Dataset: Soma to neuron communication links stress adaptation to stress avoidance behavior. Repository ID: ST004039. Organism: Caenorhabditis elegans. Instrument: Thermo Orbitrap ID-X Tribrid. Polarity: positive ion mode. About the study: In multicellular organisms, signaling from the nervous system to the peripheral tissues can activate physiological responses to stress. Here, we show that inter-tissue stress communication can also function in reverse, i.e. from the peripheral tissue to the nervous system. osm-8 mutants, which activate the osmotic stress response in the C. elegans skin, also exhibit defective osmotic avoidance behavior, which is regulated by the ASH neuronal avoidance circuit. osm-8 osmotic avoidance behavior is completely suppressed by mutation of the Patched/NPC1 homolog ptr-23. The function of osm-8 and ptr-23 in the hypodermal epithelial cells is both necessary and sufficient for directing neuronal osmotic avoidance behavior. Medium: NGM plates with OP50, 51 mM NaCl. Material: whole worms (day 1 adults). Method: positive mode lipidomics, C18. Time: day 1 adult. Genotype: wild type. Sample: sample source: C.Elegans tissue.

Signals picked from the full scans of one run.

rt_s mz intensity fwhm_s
1211 930.8104 1.6e6 8
1211 894.8106 9.6e5 6
1211 988.8326 8.5e5 14
1211 722.7385 7.9e5 6
1211 899.7892 7.6e5 6
1211 948.7905 6.9e5 11
1211 958.8416 4.5e5 24
1211 970.8425 3.9e5 15
1211 923.7092 3.7e5 8
1211 406.2798 3.7e5 87
1211 476.3217 3.5e5 58
1211 859.6785 3.4e5 8
1211 838.7492 3.2e5 8
1211 452.3945 3.1e5 81
1211 520.3479 3.0e5 55
1211 833.6630 2.5e5 8
1211 432.3319 2.4e5 70
1211 897.6938 2.3e5 12
1211 444.3319 1.9e5 53
1211 474.3061 1.8e5 207
1211 428.3005 1.8e5 61
1211 362.2537 1.7e5 122
1213 732.7230 1.3e6 8
1213 795.6473 5.8e5 6
1213 922.7708 4.7e5 12
1213 974.8740 4.2e5 31
1213 935.7091 3.9e5 11
1213 900.7655 2.9e5 15
1213 420.2955 2.9e5 60
1213 731.7102 2.6e5 6
1213 989.8931 2.4e5 26
1213 821.6624 2.2e5 11
1213 1000.8889 2.2e5 32
1213 659.5133 1.7e5 37
1214 950.8174 2.0e6 11
1214 910.7753 1.1e6 11
1214 810.7544 7.6e5 6
1214 1000.8323 7.3e5 11
1214 885.6938 4.8e5 8
1214 464.3217 2.7e5 61
1214 444.2955 2.6e5 72
1214 424.3633 2.5e5 89
1214 448.3268 2.3e5 61
1214 913.7683 2.2e5 43
1216 1014.8483 8.6e5 9
1216 887.7887 8.0e5 18
1216 764.5742 6.0e5 78
1216 1028.8630 5.0e5 12
1216 694.7079 3.4e5 9
1216 506.3323 3.3e5 149
1216 386.2537 2.7e5 134
1216 532.3843 1.6e5 12
1217 970.7857 2.0e6 8
1217 736.7538 1.1e6 9
1217 736.7186 1.0e6 6
1217 872.7596 8.8e5 8
1217 666.6761 7.7e5 6
1217 947.8454 7.0e5 12
1217 776.7493 6.4e5 8
1217 685.6101 6.2e5 8
1217 722.6846 6.0e5 6
1217 909.8289 4.6e5 8
1217 734.7022 3.9e5 12
1217 929.7995 3.7e5 9
1217 847.6779 3.6e5 8
1217 460.3268 3.4e5 12
1217 274.2741 2.5e5 236
1217 852.7646 2.2e5 14
1217 937.8585 1.9e5 12
1217 404.3006 1.9e5 35
1217 356.2431 1.7e5 38
1217 518.3688 1.7e5 14
1217 672.5256 1.6e5 75
1217 490.3008 1.6e5 29
1219 913.8044 1.4e6 11
1219 783.6467 5.4e5 9
1219 460.3633 4.6e5 123
1219 809.6626 3.7e5 17
1219 927.7839 3.2e5 12
1219 430.3162 2.5e5 104
1219 474.3425 2.4e5 79
1219 416.2643 1.9e5 225
1219 546.3637 1.7e5 56
1219 492.2803 1.6e5 25
1220 492.4047 1.9e6 64
1220 925.8040 1.0e6 8
1220 1040.8634 4.9e5 8
1220 835.6777 3.4e5 8
1220 988.8888 3.0e5 28
1220 536.3427 2.4e5 55
1220 874.7499 2.0e5 18
1220 486.3423 1.9e5 15
1220 465.3769 1.6e5 62
1220 494.4113 1.5e5 21
1222 984.8011 1.9e6 5
1222 982.7855 7.0e5 8
1222 911.7091 5.8e5 6
1222 418.2799 3.8e5 196
1222 374.2537 3.4e5 190
1222 402.2849 3.2e5 99
